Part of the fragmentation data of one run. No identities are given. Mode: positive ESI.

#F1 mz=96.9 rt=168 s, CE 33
97.0:100 68.9:1

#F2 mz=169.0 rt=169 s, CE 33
152.0:100 151.1:94 150.1:46 141.0:40 140.1:4 137.0:4 122.9:2 121.9:2

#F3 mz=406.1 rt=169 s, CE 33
388.6:8 387.6:4 375.4:4 374.2:37 361.7:3 353.2:17 259.0:8 244.1:6 227.1:9 209.1:3 175.1:100 173.1:7 133.0:3 119.0:2

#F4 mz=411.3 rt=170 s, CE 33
354.3:16 353.3:100 249.0:3 231.1:5 203.0:6

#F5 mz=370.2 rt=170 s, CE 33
352.9:12 335.2:100 177.0:3

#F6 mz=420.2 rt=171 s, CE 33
403.0:2 384.9:3 294.9:100 288.2:5 276.9:17 270.8:23 259.0:44 253.1:13 252.4:3 240.8:12 234.9:4 223.0:6 217.0:14 205.1:12 199.1:3 187.1:6 175.0:3 162.9:8 157.1:4 145.0:11 133.0:5 127.0:3

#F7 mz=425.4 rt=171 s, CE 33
333.2:2 317.2:4 294.2:13 293.1:100 275.2:5

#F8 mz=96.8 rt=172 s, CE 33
97.0:100 95.9:63

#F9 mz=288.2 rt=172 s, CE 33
270.8:100 270.2:12 269.1:2 252.9:88 252.1:11 235.2:13 234.6:4 217.0:9 180.0:7 171.1:2 160.9:8

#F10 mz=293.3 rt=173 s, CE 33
283.4:26 279.3:10 276.0:39 275.2:100 274.0:75 270.4:23 262.4:12 261.1:31 257.2:21 256.2:21 249.2:23 248.0:13 242.9:16 238.8:21 231.1:24 230.2:15 228.6:22 215.2:21 209.1:10 205.0:11 202.0:15 197.4:10 180.0:20 163.2:12 148.9:10 145.1:15 144.1:89 84.0:15

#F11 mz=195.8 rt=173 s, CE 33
181.6:7 179.0:4 178.0:7 177.2:13 163.9:100 163.1:22

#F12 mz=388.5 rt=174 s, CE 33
371.3:100

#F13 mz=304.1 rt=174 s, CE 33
286.9:100 286.1:14 285.2:3 199.1:21

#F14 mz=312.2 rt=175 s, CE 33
294.9:100 293.9:4 163.0:8

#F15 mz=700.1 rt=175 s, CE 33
683.0:4 682.1:10 674.8:2 667.4:4 666.6:2 645.1:3 593.4:5 592.5:3 591.5:2 538.3:4 537.3:3 536.3:3 520.7:14 519.9:12 359.0:16 358.0:3 341.1:100 325.3:3 323.2:19 311.1:3 291.3:12 279.3:3 271.2:4 263.3:5 235.1:99 234.5:10 217.1:2 205.0:7

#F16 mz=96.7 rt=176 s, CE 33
96.9:100 95.8:66

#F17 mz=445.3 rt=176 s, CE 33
429.1:5 428.2:12 427.2:64 386.3:6 385.3:23 384.3:21 383.3:100 365.3:4 344.4:12 343.3:81 325.1:4 316.3:4 315.3:34 302.3:8 301.2:62 298.1:3 283.3:4 269.2:5 253.3:2

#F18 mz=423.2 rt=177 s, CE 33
406.3:3 405.4:20 293.1:100

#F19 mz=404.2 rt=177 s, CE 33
241.9:7 225.2:100 207.1:39 180.0:2

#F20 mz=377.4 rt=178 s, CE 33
360.3:3 359.2:16 244.2:13 243.2:100

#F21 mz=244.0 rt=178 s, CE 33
226.9:10 199.0:3 198.0:100

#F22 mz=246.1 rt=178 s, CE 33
229.0:12 228.2:2 200.9:9 200.0:100 199.2:18

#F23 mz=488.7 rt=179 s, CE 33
246.1:38 245.0:21 244.1:100 199.9:7 198.9:3 198.0:17

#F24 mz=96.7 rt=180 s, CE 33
97.0:100 95.9:58

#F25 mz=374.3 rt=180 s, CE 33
360.9:83 360.3:12 359.2:6 358.3:16 357.3:74 356.2:30 355.2:7 346.3:4 342.9:100 342.2:18 341.0:15 338.6:5 330.3:4 329.2:14 328.3:8 327.3:4 318.3:5 317.2:12 313.1:4 288.1:7 253.1:7 243.2:4 220.2:5 213.1:5 212.0:70 211.3:7 185.2:14 154.0:7

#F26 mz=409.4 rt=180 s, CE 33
392.3:21 391.4:56 390.4:33 377.3:24 376.3:39 374.2:22 373.0:19 366.4:19 365.3:19 361.5:15 349.2:55 338.2:11 333.2:13 321.6:16 319.4:29 289.3:37 288.2:46 279.1:18 261.1:76 260.4:18 257.3:10 247.2:84 246.2:12 229.1:30 203.0:100 200.9:20 185.1:62 166.0:26

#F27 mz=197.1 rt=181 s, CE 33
180.0:5 179.0:100 178.0:59 163.9:8 151.2:7 150.0:3

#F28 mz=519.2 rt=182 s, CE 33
501.2:2 487.4:8 357.2:100 329.3:6 204.1:27

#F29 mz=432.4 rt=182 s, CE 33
415.4:100 414.7:10 413.3:2 270.3:18 269.3:5 252.0:19 234.2:21 216.0:3

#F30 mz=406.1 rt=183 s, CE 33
389.0:6 374.3:11 227.0:36 209.2:100 191.1:3 173.2:2 167.2:5 151.1:4

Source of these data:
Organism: Nicotiana tabacum
Method: LC-MS positive ion mode, Thermo LTQ
Strain: White Burley
Material: leaf
Data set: M-CMV infected Nicotiana tabacum
Repository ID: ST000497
